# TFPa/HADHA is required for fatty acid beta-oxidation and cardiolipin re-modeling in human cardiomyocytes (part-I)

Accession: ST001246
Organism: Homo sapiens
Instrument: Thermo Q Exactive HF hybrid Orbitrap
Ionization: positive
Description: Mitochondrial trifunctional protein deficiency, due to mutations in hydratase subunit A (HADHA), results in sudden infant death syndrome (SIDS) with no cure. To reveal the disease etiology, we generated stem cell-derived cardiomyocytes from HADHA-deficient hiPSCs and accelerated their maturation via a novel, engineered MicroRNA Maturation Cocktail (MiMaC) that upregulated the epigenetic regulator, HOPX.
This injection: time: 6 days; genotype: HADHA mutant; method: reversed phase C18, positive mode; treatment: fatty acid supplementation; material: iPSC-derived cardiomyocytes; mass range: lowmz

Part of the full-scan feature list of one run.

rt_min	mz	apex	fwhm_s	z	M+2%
3.13	503.457	9.5e5	4	1	-
3.13	486.415	7.2e5	3	1	-
3.13	500.431	5.8e5	3	1	-
3.13	300.144	4.9e5	51	-	-
3.13	483.263	4.9e5	4	1	-
3.13	265.252	3.0e5	3	-	-
3.13	198.177	2.7e5	20	-	-
3.13	472.400	2.7e5	3	-	-
3.13	881.565	2.4e5	2	-	-
3.13	458.384	2.1e5	2	-	-
3.13	937.511	1.7e5	3	-	-
3.14	393.290	5.1e5	8	-	-
3.14	281.165	4.9e5	24	-	-
3.14	506.270	4.1e5	4	-	-
3.14	935.511	2.5e5	3	-	-
3.15	367.267	4.4e5	12	-	-
3.15	595.168	2.5e5	3	-	-
3.15	597.165	2.1e5	5	-	-
3.15	121.028	1.7e5	3	-	-
3.15	195.123	2.1e5	12	-	-
3.16	135.084	3.6e5	27	-	-
3.17	146.063	1.6e5	8	-	-
3.17	332.292	6.2e5	2	-	-
3.17	149.019	2.8e5	3	-	-
3.18	214.080	1.1e6	13	-	-
3.18	355.368	3.5e5	3	-	-
3.18	401.341	2.2e5	2	-	-
3.18	213.230	2.0e5	3	-	-
3.18	214.954	1.9e5	4	-	-
3.19	352.248	4.2e5	24	1	-
3.19	397.415	1.6e5	1	-	-
3.20	449.399	1.5e6	2	1	-
3.20	489.391	1.0e6	2	1	-
3.20	380.279	9.4e5	12	-	-
3.20	129.102	5.4e5	10	-	-
3.20	464.373	2.7e5	11	1	-
3.20	512.467	2.6e5	2	-	-
3.20	164.920	2.3e5	9	-	-
3.21	164.930	2.5e5	9	-	-
3.21	362.342	3.3e5	2	-	-
3.22	214.074	3.5e5	20	-	-
3.23	489.312	4.1e5	2	1	-
3.23	269.226	4.0e5	3	1	-
3.23	534.371	3.1e5	2	-	-
3.23	511.294	2.2e5	2	-	-
3.24	188.055	3.4e5	11	-	-
3.24	576.417	3.2e5	2	-	-
3.24	298.310	3.0e5	2	-	-
3.24	493.408	3.0e5	11	-	-
3.24	691.418	2.4e5	6	-	-
3.24	211.193	2.2e5	10	-	-
3.24	196.180	1.7e5	7	-	-
3.24	323.197	2.2e5	10	-	-
3.24	225.209	2.0e5	9	-	-
3.24	579.293	1.8e5	6	-	-
3.24	528.326	1.7e5	2	1	-
3.25	420.290	5.4e5	3	-	-
3.25	187.062	5.2e5	11	-	-
3.26	515.457	2.6e5	8	1	-
3.26	214.109	1.8e5	10	-	-
3.27	236.073	6.9e5	52	-	-
3.28	336.326	4.2e5	3	-	-
3.28	568.378	2.8e5	3	1	-
3.28	505.473	2.1e6	3	1	7
3.28	226.951	3.7e5	10	-	-
3.28	489.441	2.7e5	2	-	-
3.28	447.383	2.1e5	3	-	-
3.28	487.376	1.7e5	2	-	-
3.28	220.934	1.6e5	10	-	-
3.29	435.322	3.8e5	10	1	-
3.29	517.472	3.5e5	6	-	-
3.29	317.115	3.5e5	10	-	-
3.29	187.057	3.3e5	11	1	-
3.29	338.233	1.9e5	10	-	-
3.30	131.162	1.5e6	7	-	-
3.30	302.144	1.5e6	10	1	-
3.30	371.101	5.4e5	2	-	-
3.30	216.923	4.5e5	10	-	-
3.30	656.228	3.8e5	2	1	-
3.30	429.240	3.3e5	7	-	-
3.30	130.161	3.2e5	5	-	-
3.30	445.120	2.4e5	2	-	-
3.30	223.064	2.2e5	2	-	-
3.30	218.920	1.8e5	9	-	-
3.30	439.318	1.8e5	2	-	-
3.30	265.143	1.7e5	3	-	-
3.31	492.405	9.0e5	11	-	-
3.33	944.438	3.6e5	3	-	-
3.33	916.409	4.7e5	2	2	-
3.33	225.719	3.9e5	2	-	-
3.33	928.410	2.0e5	2	-	-
3.34	221.338	2.1e6	2	2	-
3.34	225.601	1.6e6	2	2	-
3.34	225.845	1.5e6	2	-	-
3.34	893.881	1.3e6	2	2	-
3.34	929.406	1.2e6	3	-	-
3.34	221.345	1.2e6	2	-	-
3.34	221.589	1.1e6	2	-	-
3.34	958.457	1.0e6	3	1	18
3.34	225.852	9.5e5	2	-	-
3.34	1000.503	7.3e5	2	1	-
3.34	903.291	7.0e5	2	-	-
3.34	221.596	6.8e5	2	-	-
3.34	870.344	4.2e5	2	1	-
3.36	907.850	1.7e6	2	1	-
3.36	547.458	9.2e5	2	1	-
3.36	906.371	6.7e5	3	-	-
3.36	919.390	4.2e5	2	-	-
3.36	617.536	3.4e5	2	-	-
3.36	945.441	2.4e5	2	-	-
3.36	975.335	2.1e5	3	-	-
3.37	966.312	2.0e5	1	-	-
3.38	381.298	2.8e5	2	-	-
3.38	211.193	2.4e5	2	-	-
3.38	214.953	1.6e5	3	-	-
3.39	225.209	2.6e5	3	-	-
3.39	659.481	2.1e5	3	2	-
3.39	164.920	2.1e5	3	-	-
3.39	681.495	1.8e5	2	-	-
3.40	490.425	1.2e6	4	1	-
3.40	214.080	6.9e5	3	-	-
3.40	214.070	2.0e5	8	-	-
3.40	142.004	2.7e5	2	-	-
3.41	450.358	1.4e6	3	1	-
3.41	798.587	9.9e5	2	1	-
3.41	471.224	7.5e5	2	1	32
3.41	261.148	6.9e5	2	-	-
3.41	505.472	4.9e5	2	1	-
3.41	481.253	4.5e5	2	-	-
3.41	637.969	1.9e5	4	-	-
3.42	503.457	1.8e6	2	1	-
3.42	167.034	1.3e6	2	-	-
3.42	209.081	1.2e6	3	1	-
3.42	191.070	9.6e5	3	-	-
3.42	454.293	9.2e5	3	1	-
3.42	121.028	7.4e5	2	-	-
3.42	422.326	3.7e5	3	-	-
3.42	615.455	3.3e5	2	2	-
3.42	393.416	2.2e5	2	-	-
3.42	520.436	1.9e5	2	-	-
3.43	131.162	1.7e6	11	-	-
3.43	691.418	1.1e6	4	1	15
3.43	139.123	3.3e5	40	-	-
3.43	190.050	3.1e5	3	-	-
3.43	449.337	2.7e5	3	-	-
3.43	312.326	2.7e5	3	-	-
3.43	593.442	4.0e5	2	2	-
3.44	371.315	9.3e5	3	1	-
3.44	571.428	3.5e5	2	2	-
3.44	388.342	2.7e5	4	-	-
3.44	416.373	2.6e5	2	-	-
3.45	471.381	4.4e5	2	1	-
3.45	470.373	2.6e5	2	-	-
3.45	431.388	1.7e5	2	-	-
3.46	636.460	1.7e6	3	1	9
3.46	568.191	6.2e5	2	1	30
3.46	368.425	6.2e5	3	1	-
3.46	425.446	3.3e5	2	-	-
3.46	360.323	3.0e5	3	-	-
3.46	549.416	2.4e5	3	2	-
3.46	441.334	1.8e5	3	-	-
3.46	448.390	1.7e5	3	-	-
3.46	350.341	2.1e5	5	-	-
3.47	447.383	2.9e5	2	-	-
3.48	395.313	4.1e5	2	-	-
3.48	125.107	2.7e5	22	-	-
3.48	527.403	1.8e5	3	2	-
3.49	458.420	2.1e5	2	-	-
3.49	390.357	1.7e5	2	-	-
3.49	152.047	3.2e5	18	-	-
3.49	505.389	2.7e5	2	-	-
3.51	531.488	5.1e5	4	1	-
3.51	211.193	2.6e5	11	-	-
3.52	579.293	1.9e5	10	-	-
3.52	256.821	1.6e5	23	-	-
3.53	409.378	3.8e5	2	1	-
3.53	279.177	1.7e5	10	-	-
3.53	216.923	5.1e5	47	-	-
3.54	461.362	6.8e5	3	1	-
3.54	548.467	4.5e5	2	1	-
3.54	506.420	2.7e5	2	1	-
3.54	303.147	2.1e5	10	-	-
3.54	562.483	1.7e5	2	-	-
3.55	364.357	1.3e6	3	1	-
3.56	226.951	4.4e5	48	-	-
3.56	278.893	2.0e5	9	-	-
3.56	288.922	1.8e5	12	-	-
3.56	302.144	1.4e6	12	-	-
3.56	367.318	4.0e5	2	1	-
3.56	505.473	2.6e5	2	-	-
3.58	214.102	8.7e5	31	-	-
3.58	220.934	1.6e5	13	-	-
3.59	225.209	2.0e5	10	-	-
3.60	684.496	1.1e6	4	1	11
3.60	399.431	1.6e5	2	-	-
3.60	500.467	1.6e5	1	-	-
3.61	334.308	3.6e5	3	1	-
3.61	477.392	1.9e5	3	-	-
3.61	196.181	1.8e5	3	-	-
3.62	519.488	1.2e6	5	1	-
